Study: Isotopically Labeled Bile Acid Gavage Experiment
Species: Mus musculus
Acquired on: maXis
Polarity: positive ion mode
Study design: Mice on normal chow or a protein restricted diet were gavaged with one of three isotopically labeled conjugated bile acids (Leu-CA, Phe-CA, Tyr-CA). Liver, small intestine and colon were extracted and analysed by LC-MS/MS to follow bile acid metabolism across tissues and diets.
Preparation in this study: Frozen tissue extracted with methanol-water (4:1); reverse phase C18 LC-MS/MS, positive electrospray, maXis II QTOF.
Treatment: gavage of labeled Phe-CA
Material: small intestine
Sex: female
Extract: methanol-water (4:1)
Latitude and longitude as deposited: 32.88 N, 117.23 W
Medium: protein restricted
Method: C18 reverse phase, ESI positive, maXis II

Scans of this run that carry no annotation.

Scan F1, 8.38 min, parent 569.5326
* '123.0412' '7'
* '131.0901' '7'
* '158.9626' '7'
* '179.0652' '7'
* '181.0822' '9'
* '197.0798' '9'
* '237.1096' '9'
* '317.2479' '11'
* '551.5216' '14'
* '569.5323' '100'

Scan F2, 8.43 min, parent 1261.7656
* '186.0751' '21'
* '204.0859' '45'
* '205.0887' '4'
* '366.1388' '100'
* '367.1420' '16'
* '572.5253' '6'

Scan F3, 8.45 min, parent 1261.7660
* '186.0754' '28'
* '204.0859' '53'
* '205.0883' '5'
* '366.1391' '100'
* '367.1423' '16'
* '572.5250' '7'

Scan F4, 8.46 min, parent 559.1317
* '158.9623' '1'
* '237.1066' '1'
* '301.0563' '1'
* '356.0724' '1'
* '357.0772' '1'
* '440.3083' '1'
* '557.4066' '1'
* '559.1321' '100'

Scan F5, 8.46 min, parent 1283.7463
* '377.2396' '3'
* '918.6100' '2'
* '1283.7460' '100'

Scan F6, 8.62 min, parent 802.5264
* '126.0210' '100'
* '148.0032' '30'
* '184.0719' '21'
* '337.2520' '41'
* '355.2634' '27'
* '462.2675' '69'
* '480.2771' '62'
* '481.2816' '25'
* '502.2608' '27'
* '520.2682' '19'

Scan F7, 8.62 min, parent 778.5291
* '126.0208' '83'
* '146.9802' '21'
* '184.0735' '100'
* '337.2523' '54'
* '355.2623' '31'
* '462.2693' '74'
* '463.2738' '22'
* '480.2766' '71'
* '481.2794' '38'
* '721.4747' '20'

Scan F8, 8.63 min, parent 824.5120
* '148.0031' '100'
* '484.2492' '28'
* '502.2600' '65'
* '503.2637' '22'
* '520.2714' '70'
* '521.2709' '22'
* '538.2803' '16'
* '542.2538' '13'
* '822.4941' '27'
* '824.5080' '24'

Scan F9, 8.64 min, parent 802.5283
* '126.0210' '100'
* '148.0032' '19'
* '184.0710' '35'
* '305.2497' '14'
* '337.2525' '40'
* '355.2623' '26'
* '462.2664' '60'
* '463.2708' '20'
* '480.2787' '63'
* '481.2834' '24'

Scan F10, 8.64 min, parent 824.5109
* '148.0033' '100'
* '484.2509' '14'
* '502.2606' '65'
* '503.2627' '17'
* '520.2711' '56'
* '521.2731' '12'
* '538.2800' '20'
* '699.4977' '17'
* '822.4952' '20'
* '824.5080' '27'

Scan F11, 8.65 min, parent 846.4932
* '184.0724' '10'
* '200.9498' '2'
* '226.9531' '3'
* '368.8836' '2'
* '436.8809' '3'
* '542.2521' '38'
* '543.2570' '15'
* '544.2429' '4'
* '844.4826' '3'
* '846.4910' '100'

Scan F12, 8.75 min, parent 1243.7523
* '186.0755' '25'
* '204.0861' '51'
* '205.0887' '5'
* '366.1392' '100'
* '367.1420' '13'
* '536.5047' '6'

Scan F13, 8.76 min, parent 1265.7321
* '158.9662' '3'
* '200.9541' '2'
* '226.9515' '7'
* '585.4153' '4'
* '1265.7352' '100'

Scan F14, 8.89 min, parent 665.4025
* '158.9627' '7'
* '200.9512' '22'
* '226.9478' '7'
* '336.9308' '6'
* '597.4118' '100'
* '598.4138' '35'
* '599.4182' '8'
* '619.3943' '21'
* '620.3943' '7'
* '662.3575' '8'

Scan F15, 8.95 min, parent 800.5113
* '148.0034' '100'
* '184.0718' '13'
* '484.2493' '19'
* '502.2598' '75'
* '503.2636' '22'
* '520.2700' '72'
* '521.2742' '23'
* '538.2800' '22'
* '675.4979' '16'
* '800.5084' '42'

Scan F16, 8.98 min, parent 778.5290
* '126.0210' '100'
* '184.0716' '92'
* '337.2517' '50'
* '338.2565' '21'
* '355.2618' '36'
* '437.1956' '37'
* '462.2668' '92'
* '463.2704' '21'
* '480.2787' '84'
* '481.2801' '29'

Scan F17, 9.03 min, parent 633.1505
* '158.9649' '1'
* '226.9500' '9'
* '294.8643' '1'
* '355.0724' '1'
* '356.0714' '2'
* '357.0699' '2'
* '358.0645' '1'
* '359.0345' '1'
* '630.4753' '1'
* '633.1505' '100'

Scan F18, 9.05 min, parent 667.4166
* '123.0411' '4'
* '200.9498' '6'
* '237.1133' '5'
* '355.2639' '6'
* '599.4301' '100'
* '600.4308' '36'
* '601.4312' '13'
* '621.4100' '15'
* '622.4099' '4'

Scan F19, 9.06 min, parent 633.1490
* '123.0397' '9'
* '158.9632' '10'
* '181.0844' '9'
* '184.8885' '5'
* '226.9530' '23'
* '237.1070' '10'
* '255.1151' '5'
* '329.1576' '7'
* '631.3442' '7'
* '633.1492' '100'

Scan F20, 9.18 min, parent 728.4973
* '184.0721' '11'
* '393.2975' '100'
* '394.3008' '19'
* '728.4953' '13'

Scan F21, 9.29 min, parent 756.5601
* '184.0719' '4'
* '226.9498' '1'
* '502.3384' '1'
* '754.4669' '1'
* '756.5604' '100'

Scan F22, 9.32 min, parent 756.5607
* '184.0726' '3'
* '502.3358' '1'
* '576.4970' '1'
* '756.5602' '100'

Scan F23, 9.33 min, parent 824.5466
* '146.9813' '4'
* '148.0026' '7'
* '184.0712' '22'
* '226.9493' '9'
* '502.2580' '4'
* '520.2743' '6'
* '756.5594' '100'
* '757.5638' '45'
* '758.5656' '12'

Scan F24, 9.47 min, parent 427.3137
* '90.9767' '14'
* '123.0405' '5'
* '128.9520' '2'
* '158.9629' '20'
* '184.8848' '6'
* '185.8876' '3'
* '226.9505' '11'
* '295.1174' '3'
* '425.2100' '2'
* '427.3161' '100'

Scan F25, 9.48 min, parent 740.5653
* '158.9625' '1'
* '184.0731' '1'
* '200.9511' '2'
* '216.9231' '1'
* '336.9285' '1'
* '578.5164' '1'
* '597.4865' '3'
* '598.4860' '1'
* '737.4943' '1'
* '740.5648' '100'

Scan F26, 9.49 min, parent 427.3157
* '90.9758' '44'
* '123.0434' '9'
* '158.9632' '31'
* '184.8882' '18'
* '193.0831' '7'
* '209.0785' '6'
* '226.9527' '34'
* '237.1067' '13'
* '242.8468' '7'
* '427.3148' '100'

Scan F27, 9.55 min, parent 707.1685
* '124.9977' '6'
* '158.9644' '9'
* '184.0724' '69'
* '200.9511' '13'
* '216.9224' '5'
* '226.9503' '22'
* '227.9531' '7'
* '232.9088' '6'
* '368.8874' '6'
* '707.1703' '100'

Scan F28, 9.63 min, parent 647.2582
* '115.9637' '5'
* '142.9374' '29'
* '164.9193' '100'
* '195.9193' '5'
* '232.9057' '44'

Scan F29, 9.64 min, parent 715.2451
* '164.9191' '25'
* '232.9074' '26'
* '252.2675' '23'
* '264.2678' '100'
* '265.2708' '18'
* '282.2792' '15'
* '506.4904' '9'
* '518.4934' '30'
* '519.4951' '12'
* '536.5028' '21'

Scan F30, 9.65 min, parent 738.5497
* '164.9180' '1'
* '181.0802' '1'
* '200.9495' '1'
* '216.9221' '1'
* '226.9487' '1'
* '237.1089' '1'
* '484.3232' '1'
* '597.4874' '3'
* '598.4921' '1'
* '738.5490' '100'

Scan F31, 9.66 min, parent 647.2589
* '142.9373' '23'
* '164.9195' '100'
* '166.9151' '7'
* '232.9063' '35'

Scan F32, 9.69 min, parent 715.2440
* '142.9377' '15'
* '158.9643' '9'
* '164.9191' '100'
* '174.9518' '4'
* '200.9495' '9'
* '210.9267' '5'
* '216.9221' '6'
* '226.9500' '12'
* '232.9065' '63'
* '511.2859' '5'

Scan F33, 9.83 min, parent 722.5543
* '158.9631' '2'
* '184.0721' '19'
* '185.0743' '2'
* '200.9509' '3'
* '216.9240' '1'
* '226.9505' '5'
* '378.9098' '2'
* '539.5211' '2'
* '685.4392' '1'
* '722.5533' '100'

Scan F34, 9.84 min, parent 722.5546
* '158.9635' '11'
* '184.0738' '59'
* '185.0772' '8'
* '200.9553' '7'
* '216.9204' '11'
* '226.9525' '21'
* '539.5228' '18'
* '540.5257' '11'
* '557.5382' '7'
* '722.5514' '100'

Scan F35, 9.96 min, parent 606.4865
* '123.0430' '4'
* '158.9633' '6'
* '200.9513' '100'
* '216.9229' '5'
* '226.9501' '8'
* '282.2783' '5'
* '300.2877' '7'
* '336.9241' '12'
* '603.5398' '5'
* '606.4844' '97'

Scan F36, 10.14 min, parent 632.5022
* '90.9758' '1'
* '158.9627' '4'
* '226.9505' '5'
* '614.5013' '1'
* '629.5092' '1'
* '632.5015' '100'

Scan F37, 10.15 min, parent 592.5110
* '142.9368' '8'
* '158.9647' '7'
* '164.9206' '18'
* '226.9488' '7'
* '252.2710' '8'
* '264.2676' '100'
* '265.2708' '30'
* '282.2794' '22'
* '590.3959' '11'
* '590.7299' '9'

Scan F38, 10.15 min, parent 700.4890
* '90.9770' '6'
* '158.9626' '21'
* '200.9514' '8'
* '216.9216' '6'
* '226.9509' '68'
* '294.9407' '5'
* '362.9265' '10'
* '632.5031' '100'
* '633.5052' '46'
* '634.5091' '8'

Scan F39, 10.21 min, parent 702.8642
* '90.9770' '5'
* '158.9623' '23'
* '181.0855' '4'
* '200.9498' '7'
* '216.9240' '7'
* '226.9504' '100'
* '294.9399' '6'
* '362.9256' '21'
* '430.9106' '5'

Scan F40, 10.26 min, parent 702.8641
* '90.9760' '5'
* '158.9629' '23'
* '200.9529' '7'
* '216.9209' '5'
* '226.9507' '100'
* '227.9541' '6'
* '294.9354' '6'
* '362.9262' '18'
* '699.4810' '5'
* '699.9816' '6'

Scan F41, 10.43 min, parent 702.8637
* '90.9758' '10'
* '158.9632' '20'
* '216.9220' '7'
* '226.9503' '100'
* '362.9250' '11'
* '430.9139' '5'
* '671.3825' '12'
* '672.3863' '7'

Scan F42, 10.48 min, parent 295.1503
* '90.9760' '100'
* '158.9628' '43'
* '163.0721' '7'
* '179.0674' '21'
* '235.0920' '10'
* '235.1295' '9'
* '237.1079' '28'
* '238.1109' '7'
* '293.1326' '10'
* '295.1507' '12'

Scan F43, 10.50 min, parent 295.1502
* '90.9759' '100'
* '158.9621' '50'
* '179.0683' '20'
* '179.1039' '8'
* '181.0801' '9'
* '226.9517' '9'
* '237.1097' '16'
* '238.1122' '7'
* '293.1398' '11'
* '295.1509' '12'

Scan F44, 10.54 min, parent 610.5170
* '123.0407' '7'
* '158.9638' '10'
* '200.9507' '100'
* '216.9221' '6'
* '226.9499' '10'
* '336.9257' '13'
* '610.5150' '26'

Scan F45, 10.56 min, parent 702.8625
* '90.9760' '10'
* '158.9633' '23'
* '181.0803' '4'
* '216.9227' '4'
* '226.9505' '100'
* '227.9543' '6'
* '362.9240' '15'

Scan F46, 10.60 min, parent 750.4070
* '709.3807' '100'
* '710.3850' '46'
* '711.3806' '53'
* '712.3831' '19'

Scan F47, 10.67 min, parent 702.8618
* '90.9758' '5'
* '158.9629' '20'
* '216.9223' '5'
* '226.9505' '100'
* '294.9415' '4'
* '362.9244' '11'
* '430.9096' '5'
* '636.5358' '5'
* '637.4803' '33'
* '638.4810' '10'

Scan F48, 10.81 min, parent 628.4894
* '90.9758' '5'
* '158.9644' '10'
* '200.9523' '5'
* '216.9233' '6'
* '218.9199' '9'
* '226.9498' '20'
* '560.5007' '100'
* '561.5046' '37'
* '562.5078' '8'

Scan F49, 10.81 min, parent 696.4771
* '158.9649' '19'
* '200.9518' '12'
* '216.9205' '22'
* '218.9195' '20'
* '226.9501' '77'
* '560.5003' '75'
* '561.5062' '33'
* '675.6016' '19'
* '693.6139' '100'
* '694.6187' '64'

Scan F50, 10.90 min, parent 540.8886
* '90.9771' '7'
* '123.0404' '12'
* '158.9631' '17'
* '195.0971' '8'
* '200.9511' '100'
* '226.9505' '7'
* '256.2639' '10'
* '264.2665' '10'
* '295.1480' '7'
* '311.2931' '9'

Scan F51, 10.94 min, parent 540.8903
* '90.9755' '14'
* '123.0416' '10'
* '132.9848' '8'
* '158.9613' '17'
* '200.9502' '100'
* '226.9508' '11'
* '237.1087' '14'
* '256.2615' '22'
* '264.2709' '11'
* '311.2946' '9'

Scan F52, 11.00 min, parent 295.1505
* '90.9760' '100'
* '123.0394' '6'
* '158.9633' '27'
* '179.0673' '7'
* '226.9491' '10'
* '235.1291' '5'
* '237.1060' '9'
* '293.1349' '11'
* '293.1644' '5'
* '295.1520' '7'

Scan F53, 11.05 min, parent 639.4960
* '123.0406' '3'
* '179.0680' '3'
* '181.0833' '4'
* '197.0774' '2'
* '226.9508' '3'
* '237.1074' '3'
* '337.2735' '5'
* '359.2556' '5'
* '360.2578' '3'
* '639.4962' '100'

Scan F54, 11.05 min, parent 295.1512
* '90.9760' '100'
* '123.0415' '13'
* '158.9626' '37'
* '159.9654' '6'
* '179.0660' '15'
* '226.9484' '8'
* '235.0954' '5'
* '235.1270' '8'
* '237.1091' '27'
* '293.1362' '10'

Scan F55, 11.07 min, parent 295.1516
* '90.9759' '100'
* '158.9631' '47'
* '179.0664' '15'
* '195.0959' '5'
* '226.9530' '7'
* '235.0909' '5'
* '237.1100' '14'
* '238.1092' '5'
* '293.1317' '7'
* '295.1558' '17'

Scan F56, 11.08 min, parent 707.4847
* '158.9653' '10'
* '200.9500' '15'
* '216.9235' '15'
* '226.9508' '38'
* '243.9373' '7'
* '352.9021' '7'
* '437.1943' '6'
* '639.4954' '100'
* '640.4993' '54'
* '641.5012' '11'

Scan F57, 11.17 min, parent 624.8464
* '90.9757' '10'
* '158.9628' '24'
* '200.9512' '8'
* '216.9217' '38'
* '218.9192' '8'
* '226.9504' '39'
* '352.8957' '5'
* '540.0059' '11'
* '622.0281' '100'
* '623.0295' '19'

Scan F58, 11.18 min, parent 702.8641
* '90.9761' '5'
* '158.9633' '23'
* '226.9505' '100'
* '227.9521' '4'
* '294.9392' '4'
* '362.9265' '15'
* '430.9153' '7'

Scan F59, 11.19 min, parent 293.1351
* '90.9759' '100'
* '158.9621' '28'
* '179.0659' '11'
* '235.0977' '6'
* '237.1078' '7'
* '291.1596' '4'
* '293.1350' '9'

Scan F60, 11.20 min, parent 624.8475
* '90.9763' '8'
* '158.9630' '25'
* '200.9511' '8'
* '216.9221' '33'
* '218.9188' '6'
* '226.9506' '58'
* '477.9928' '7'
* '540.0050' '13'
* '622.0305' '100'
* '623.0312' '21'

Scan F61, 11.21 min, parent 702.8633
* '90.9768' '5'
* '158.9630' '21'
* '226.9507' '100'
* '294.9367' '5'
* '362.9268' '17'
* '430.9123' '9'

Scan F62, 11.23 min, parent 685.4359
* '216.9215' '1'
* '226.9501' '1'
* '685.4360' '100'

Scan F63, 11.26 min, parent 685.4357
* '685.4356' '100'

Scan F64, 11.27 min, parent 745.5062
* '83.0598' '100'
* '84.0627' '5'
* '158.9636' '6'
* '200.9512' '31'
* '226.9510' '19'
* '336.9258' '15'
* '404.9162' '6'
* '685.4354' '17'
* '686.4383' '9'
* '709.3801' '7'

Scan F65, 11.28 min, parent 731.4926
* '226.9511' '14'
* '686.4354' '19'
* '687.4423' '100'
* '688.4432' '16'

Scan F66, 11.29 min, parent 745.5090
* '83.0602' '63'
* '123.0427' '12'
* '158.9627' '16'
* '200.9508' '100'
* '216.9232' '12'
* '226.9514' '52'
* '336.9280' '40'
* '404.9157' '20'
* '685.4391' '14'
* '709.3835' '25'

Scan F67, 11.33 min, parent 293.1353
* '90.9759' '100'
* '158.9624' '28'
* '179.0646' '12'
* '226.9470' '4'
* '237.1098' '12'
* '293.1362' '4'

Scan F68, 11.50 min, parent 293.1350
* '90.9761' '100'
* '158.9616' '22'
* '179.0695' '8'
* '226.9499' '7'
* '235.1320' '5'
* '237.1107' '11'
* '293.1380' '6'

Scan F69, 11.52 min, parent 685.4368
* '615.4969' '100'
* '616.4999' '43'
* '617.5020' '11'
* '685.4376' '72'

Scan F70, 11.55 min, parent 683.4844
* '123.0421' '7'
* '158.9640' '8'
* '216.9222' '7'
* '218.9174' '5'
* '226.9515' '9'
* '237.1095' '5'
* '614.5544' '11'
* '615.4978' '100'
* '616.5026' '48'
* '617.5032' '8'

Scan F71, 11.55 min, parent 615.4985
* '90.9773' '16'
* '137.0556' '14'
* '158.9617' '13'
* '205.0461' '15'
* '216.9227' '13'
* '226.9487' '15'
* '235.1304' '14'
* '237.1089' '14'
* '264.2698' '23'
* '615.4998' '100'

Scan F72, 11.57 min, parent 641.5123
* '123.0409' '6'
* '137.0552' '3'
* '158.9629' '4'
* '162.9965' '5'
* '200.9530' '3'
* '216.9238' '4'
* '226.9516' '10'
* '303.2282' '3'
* '337.2739' '3'
* '641.5125' '100'

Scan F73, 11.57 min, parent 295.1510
* '90.9763' '100'
* '158.9624' '38'
* '179.0671' '13'
* '195.0996' '5'
* '226.9479' '5'
* '235.0910' '9'
* '237.1086' '17'
* '293.1357' '5'

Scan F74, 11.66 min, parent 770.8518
* '90.9755' '4'
* '158.9630' '17'
* '226.9508' '100'
* '227.9539' '5'
* '294.9377' '6'
* '362.9266' '26'
* '430.9128' '14'

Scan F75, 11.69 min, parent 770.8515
* '90.9756' '6'
* '158.9627' '15'
* '226.9502' '100'
* '227.9551' '6'
* '294.9381' '8'
* '362.9253' '28'
* '430.9128' '16'

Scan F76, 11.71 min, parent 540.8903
* '90.9754' '13'
* '123.0405' '15'
* '132.9854' '10'
* '158.9634' '14'
* '200.9518' '100'
* '226.9513' '17'
* '256.2641' '22'
* '283.2597' '11'
* '284.2947' '14'
* '311.2914' '24'

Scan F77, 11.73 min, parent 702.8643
* '90.9757' '7'
* '158.9629' '25'
* '226.9506' '100'
* '294.9380' '5'
* '362.9256' '15'
* '430.9118' '7'

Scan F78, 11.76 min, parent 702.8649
* '90.9760' '7'
* '158.9633' '21'
* '226.9510' '100'
* '227.9539' '4'
* '294.9375' '6'
* '362.9252' '13'
* '430.9160' '6'

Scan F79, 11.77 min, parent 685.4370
* '90.9763' '3'
* '123.0395' '3'
* '137.0554' '2'
* '158.9627' '7'
* '181.0852' '2'
* '216.9246' '3'
* '226.9524' '12'
* '336.9283' '2'
* '683.6252' '4'
* '685.4362' '100'

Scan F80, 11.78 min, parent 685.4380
* '123.0397' '5'
* '158.9630' '5'
* '179.0672' '3'
* '197.0782' '4'
* '200.9512' '3'
* '216.9222' '5'
* '218.9173' '3'
* '226.9526' '15'
* '683.6373' '4'
* '685.4371' '100'

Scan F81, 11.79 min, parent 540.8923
* '132.9862' '10'
* '158.9633' '9'
* '200.9515' '100'
* '226.9520' '12'
* '237.1094' '10'
* '256.2640' '34'
* '257.2673' '8'
* '283.2624' '16'
* '284.2939' '11'
* '311.2959' '26'

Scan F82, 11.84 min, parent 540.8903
* '123.0422' '14'
* '132.9855' '14'
* '135.0030' '14'
* '158.9625' '18'
* '181.0817' '12'
* '200.9513' '100'
* '226.9493' '24'
* '256.2628' '45'
* '284.2950' '14'
* '311.2924' '26'

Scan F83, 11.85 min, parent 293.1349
* '90.9760' '100'
* '158.9639' '32'
* '179.0649' '6'
* '226.9529' '11'
* '235.0930' '5'
* '237.1117' '7'
* '293.1364' '9'

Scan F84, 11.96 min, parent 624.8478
* '90.9755' '12'
* '158.9638' '20'
* '200.9518' '11'
* '216.9213' '24'
* '218.9183' '6'
* '226.9505' '45'
* '477.9956' '5'
* '540.0113' '8'
* '622.0297' '100'
* '623.0330' '14'

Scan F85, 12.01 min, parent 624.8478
* '90.9777' '6'
* '158.9629' '18'
* '200.9518' '11'
* '216.9220' '23'
* '218.9188' '10'
* '226.9507' '51'
* '540.0093' '9'
* '622.0302' '100'
* '623.0355' '15'

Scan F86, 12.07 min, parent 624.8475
* '90.9752' '6'
* '158.9635' '16'
* '200.9524' '16'
* '216.9230' '18'
* '226.9509' '31'
* '477.9916' '4'
* '540.0059' '11'
* '622.0288' '100'
* '623.0331' '13'

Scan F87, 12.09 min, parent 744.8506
* '158.9644' '10'
* '184.0716' '8'
* '200.9515' '100'
* '226.9513' '24'
* '336.9262' '52'
* '385.2727' '27'
* '386.2739' '8'
* '404.9140' '20'
* '600.5025' '13'
* '603.5333' '7'

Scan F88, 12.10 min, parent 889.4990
* '158.9621' '4'
* '226.9507' '7'
* '385.2737' '15'
* '386.2783' '4'
* '407.2558' '11'
* '487.2233' '10'
* '505.2325' '100'
* '506.2356' '29'
* '507.2432' '8'
* '889.4993' '26'

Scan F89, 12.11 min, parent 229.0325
* '144.9813' '7'
* '146.9796' '5'
* '162.9917' '100'
* '163.9944' '5'
* '164.9901' '56'
* '172.9873' '45'
* '174.9856' '29'

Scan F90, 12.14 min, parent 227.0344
* '144.9810' '7'
* '162.9917' '100'
* '164.9899' '35'
* '172.9874' '53'
* '174.9855' '17'

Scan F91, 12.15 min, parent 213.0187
* '91.0555' '6'
* '111.0367' '11'
* '129.0472' '9'
* '148.9765' '32'
* '150.9737' '6'
* '158.9724' '20'
* '162.9915' '100'
* '164.9896' '27'
* '172.9870' '41'
* '174.9848' '14'

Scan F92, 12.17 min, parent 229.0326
* '144.9810' '7'
* '162.9917' '100'
* '163.9949' '5'
* '164.9898' '53'
* '172.9871' '45'
* '174.9855' '26'

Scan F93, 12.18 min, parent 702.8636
* '90.9759' '16'
* '158.9629' '29'
* '200.9493' '6'
* '220.9339' '5'
* '226.9501' '100'
* '278.8924' '8'
* '280.8939' '12'
* '282.8894' '7'
* '288.9210' '12'
* '362.9248' '14'

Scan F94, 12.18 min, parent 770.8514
* '90.9763' '24'
* '158.9613' '32'
* '164.9903' '19'
* '174.9845' '21'
* '226.9501' '100'
* '278.8966' '16'
* '280.8897' '15'
* '288.9201' '29'
* '362.9281' '16'
* '768.0041' '32'
